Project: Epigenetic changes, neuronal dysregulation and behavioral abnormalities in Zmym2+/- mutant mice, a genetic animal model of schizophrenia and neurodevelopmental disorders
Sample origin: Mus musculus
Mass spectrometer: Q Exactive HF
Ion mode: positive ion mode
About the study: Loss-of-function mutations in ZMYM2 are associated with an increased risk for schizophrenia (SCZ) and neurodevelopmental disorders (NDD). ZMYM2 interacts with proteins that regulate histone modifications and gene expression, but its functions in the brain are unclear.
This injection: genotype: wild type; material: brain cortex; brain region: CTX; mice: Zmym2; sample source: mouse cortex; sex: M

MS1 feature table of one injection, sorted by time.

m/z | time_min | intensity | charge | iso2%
176.056 | 0.42 | 3.9e5 | - | -
216.085 | 0.42 | 2.6e6 | 1 | -
182.985 | 0.42 | 2.5e6 | 1 | 27
147.077 | 0.42 | 1.5e6 | 1 | -
196.170 | 0.42 | 1.3e6 | - | -
130.050 | 0.42 | 1.3e6 | 1 | -
125.987 | 0.42 | 1.2e6 | - | -
134.045 | 0.42 | 9.5e5 | - | -
104.107 | 0.42 | 8.9e5 | 1 | -
158.962 | 0.42 | 7.7e5 | - | -
159.969 | 0.42 | 7.5e5 | - | -
104.071 | 0.42 | 6.5e5 | 1 | -
137.046 | 0.42 | 6.2e5 | - | -
113.964 | 0.42 | 5.6e5 | - | -
97.969 | 0.42 | 5.3e5 | - | -
184.074 | 0.42 | 5.0e5 | - | -
84.044 | 0.42 | 4.5e5 | - | -
223.988 | 0.42 | 4.1e5 | - | -
139.963 | 0.42 | 3.5e5 | - | -
114.067 | 0.43 | 1.1e6 | - | -
116.107 | 0.43 | 6.2e5 | - | -
118.065 | 0.43 | 4.6e5 | - | -
118.123 | 0.43 | 3.5e5 | - | -
77.039 | 0.43 | 2.9e5 | 1 | -
100.076 | 0.44 | 2.3e6 | - | -
117.139 | 0.44 | 2.7e6 | 1 | -
201.233 | 0.44 | 1.4e6 | 1 | -
128.144 | 0.44 | 8.1e5 | 1 | -
146.165 | 0.45 | 2.2e6 | 1 | -
102.128 | 0.45 | 1.9e6 | 1 | -
125.987 | 0.45 | 1.3e6 | 1 | -
114.067 | 0.45 | 8.3e5 | 1 | -
118.087 | 0.45 | 7.9e5 | - | -
247.167 | 0.45 | 5.9e5 | 1 | -
84.960 | 0.45 | 5.7e5 | - | -
72.081 | 0.45 | 5.5e5 | 1 | 9
87.092 | 0.45 | 3.6e5 | 1 | -
167.013 | 0.45 | 3.5e5 | 1 | -
89.107 | 0.45 | 3.0e5 | - | -
171.186 | 0.45 | 3.5e5 | - | -
124.087 | 0.45 | 2.6e5 | - | -
146.174 | 0.46 | 8.4e5 | - | -
116.107 | 0.46 | 6.7e5 | 1 | -
100.076 | 0.47 | 2.0e6 | - | -
196.170 | 0.48 | 1.1e6 | - | -
124.087 | 0.48 | 3.5e5 | - | -
117.139 | 0.49 | 1.0e6 | - | -
171.186 | 0.49 | 3.4e5 | 1 | -
102.128 | 0.49 | 1.6e6 | - | -
128.144 | 0.49 | 5.2e5 | - | -
75.100 | 0.50 | 1.1e6 | - | -
760.584 | 0.50 | 9.6e5 | 1 | 8
734.570 | 0.50 | 8.4e5 | 1 | 9
158.027 | 0.51 | 5.4e5 | - | -
198.186 | 0.52 | 1.5e6 | - | -
196.170 | 0.52 | 9.4e5 | - | -
118.065 | 0.52 | 3.2e5 | - | -
444.405 | 0.52 | 2.6e5 | 1 | -
100.076 | 0.52 | 2.2e6 | - | -
114.067 | 0.52 | 8.0e5 | - | -
124.087 | 0.53 | 1.5e6 | - | -
158.027 | 0.53 | 4.7e5 | - | -
182.985 | 0.53 | 3.1e5 | - | -
100.076 | 0.54 | 2.1e6 | 1 | -
125.071 | 0.55 | 3.7e5 | - | -
100.076 | 0.56 | 2.2e6 | - | -
100.112 | 0.56 | 9.4e5 | - | -
124.087 | 0.57 | 2.0e6 | - | -
116.107 | 0.57 | 3.5e5 | - | -
124.087 | 0.59 | 2.4e6 | - | -
196.170 | 0.59 | 9.4e5 | - | -
125.071 | 0.59 | 4.1e5 | - | -
158.027 | 0.60 | 2.6e5 | - | -
125.071 | 0.61 | 4.2e5 | - | -
158.027 | 0.64 | 2.7e5 | - | -
125.071 | 0.64 | 4.5e5 | - | -
100.076 | 0.65 | 2.0e6 | - | -
296.046 | 0.65 | 4.1e5 | - | -
116.107 | 0.67 | 2.8e5 | - | -
100.076 | 0.68 | 2.0e6 | - | -
114.067 | 0.68 | 6.3e5 | - | -
123.092 | 0.68 | 2.8e5 | - | -
196.170 | 0.68 | 8.8e5 | - | -
102.128 | 0.69 | 8.3e5 | - | -
100.076 | 0.70 | 2.0e6 | - | -
198.186 | 0.70 | 1.5e6 | 1 | -
114.067 | 0.70 | 5.9e5 | - | -
196.170 | 0.71 | 9.0e5 | - | -
158.027 | 0.71 | 2.7e5 | - | -
145.170 | 0.71 | 8.1e5 | - | -
296.046 | 0.71 | 4.8e5 | - | -
114.067 | 0.72 | 5.6e5 | - | -
123.092 | 0.72 | 3.1e5 | 1 | -
116.107 | 0.72 | 3.5e5 | - | -
173.201 | 0.73 | 6.8e5 | - | -
100.112 | 0.73 | 6.1e5 | - | -
125.071 | 0.73 | 4.9e5 | - | -
158.027 | 0.74 | 2.6e5 | - | -
114.067 | 0.74 | 5.5e5 | - | -
123.092 | 0.74 | 3.2e5 | - | -
100.076 | 0.75 | 2.1e6 | - | -
102.128 | 0.75 | 9.8e5 | - | -
171.186 | 0.75 | 4.2e5 | - | -
173.201 | 0.75 | 7.2e5 | - | -
102.128 | 0.76 | 1.0e6 | - | -
100.076 | 0.76 | 1.9e6 | - | -
196.170 | 0.78 | 8.9e5 | - | -
114.067 | 0.79 | 5.4e5 | - | -
123.092 | 0.79 | 3.5e5 | - | -
100.076 | 0.79 | 2.0e6 | - | -
125.071 | 0.79 | 5.1e5 | - | -
116.107 | 0.79 | 3.2e5 | - | -
158.027 | 0.79 | 2.6e5 | - | -
100.076 | 0.80 | 1.9e6 | - | -
114.067 | 0.81 | 5.2e5 | - | -
296.046 | 0.81 | 4.8e5 | - | -
196.170 | 0.82 | 8.6e5 | - | -
123.092 | 0.83 | 3.5e5 | - | -
125.071 | 0.84 | 5.5e5 | - | -
114.067 | 0.84 | 5.1e5 | - | -
145.170 | 0.86 | 7.3e5 | - | -
114.067 | 0.86 | 6.1e5 | - | -
100.112 | 0.86 | 5.5e5 | - | -
125.071 | 0.86 | 5.3e5 | - | -
125.091 | 0.87 | 3.2e5 | - | -
125.071 | 0.88 | 5.2e5 | - | -
166.098 | 0.89 | 5.0e5 | - | -
123.092 | 0.89 | 3.7e5 | - | -
296.046 | 0.90 | 5.1e5 | - | -
100.076 | 0.90 | 2.0e6 | - | -
198.186 | 0.90 | 1.5e6 | - | -
196.170 | 0.90 | 9.2e5 | - | -
145.170 | 0.90 | 7.6e5 | - | -
114.067 | 0.90 | 6.2e5 | - | -
102.128 | 0.93 | 7.1e5 | - | -
171.186 | 0.93 | 2.8e5 | - | -
125.071 | 0.93 | 5.7e5 | - | -
125.091 | 0.94 | 3.1e5 | - | -
196.170 | 0.99 | 9.0e5 | - | -
125.091 | 1.00 | 3.1e5 | - | -
145.170 | 1.00 | 7.8e5 | - | -
125.071 | 1.01 | 5.5e5 | - | -
100.076 | 1.02 | 2.0e6 | - | -
166.098 | 1.02 | 5.1e5 | - | -
123.092 | 1.02 | 3.8e5 | 1 | -
125.071 | 1.03 | 5.3e5 | - | -
145.170 | 1.03 | 7.9e5 | - | -
171.186 | 1.03 | 2.7e5 | - | -
196.170 | 1.04 | 9.2e5 | - | -
125.071 | 1.04 | 5.4e5 | - | -
100.112 | 1.04 | 5.6e5 | - | -
114.067 | 1.07 | 5.8e5 | - | -
100.076 | 1.07 | 1.9e6 | - | -
198.185 | 1.08 | 1.5e6 | - | -
100.076 | 1.08 | 1.9e6 | - | -
166.098 | 1.08 | 4.9e5 | - | -
125.071 | 1.08 | 4.7e5 | - | -
145.170 | 1.09 | 7.6e5 | - | -
760.629 | 1.09 | 3.7e5 | 1 | -
125.091 | 1.09 | 3.4e5 | - | -
313.274 | 1.09 | 3.2e5 | 1 | -
125.071 | 1.10 | 5.2e5 | - | -
774.609 | 1.10 | 2.7e5 | 1 | 11
102.128 | 1.10 | 6.0e5 | - | -
198.186 | 1.12 | 1.5e6 | - | -
196.170 | 1.12 | 8.9e5 | - | -
173.201 | 1.13 | 4.0e5 | - | -
125.071 | 1.13 | 4.8e5 | - | -
100.112 | 1.14 | 5.2e5 | - | -
668.492 | 1.14 | 3.2e5 | 1 | 8
145.170 | 1.15 | 7.5e5 | - | -
357.278 | 1.15 | 1.4e6 | 1 | -
196.170 | 1.15 | 8.8e5 | - | -
114.067 | 1.15 | 4.7e5 | - | -
145.170 | 1.19 | 6.8e5 | - | -
125.071 | 1.19 | 5.5e5 | - | -
100.076 | 1.19 | 2.0e6 | - | -
198.185 | 1.19 | 1.5e6 | - | -
100.076 | 1.21 | 2.0e6 | - | -
125.071 | 1.21 | 5.8e5 | - | -
166.098 | 1.22 | 5.6e5 | - | -
198.185 | 1.22 | 1.6e6 | 1 | -
145.170 | 1.25 | 5.4e5 | - | -
100.076 | 1.25 | 1.9e6 | - | -
166.098 | 1.28 | 6.2e5 | - | -
125.071 | 1.28 | 5.9e5 | - | -
198.185 | 1.30 | 1.6e6 | 1 | -
125.071 | 1.30 | 6.7e5 | - | -
100.076 | 1.30 | 2.1e6 | - | -
196.170 | 1.30 | 9.8e5 | - | -
123.092 | 1.30 | 4.8e5 | - | -
114.067 | 1.30 | 5.4e5 | - | -
74.097 | 1.31 | 2.8e6 | - | -
166.098 | 1.32 | 6.7e5 | - | -
125.071 | 1.32 | 6.4e5 | - | -
158.027 | 1.33 | 2.7e5 | - | -
145.170 | 1.33 | 4.5e5 | - | -
198.185 | 1.34 | 1.7e6 | - | -
125.071 | 1.34 | 7.4e5 | - | -
123.092 | 1.34 | 4.9e5 | - | -
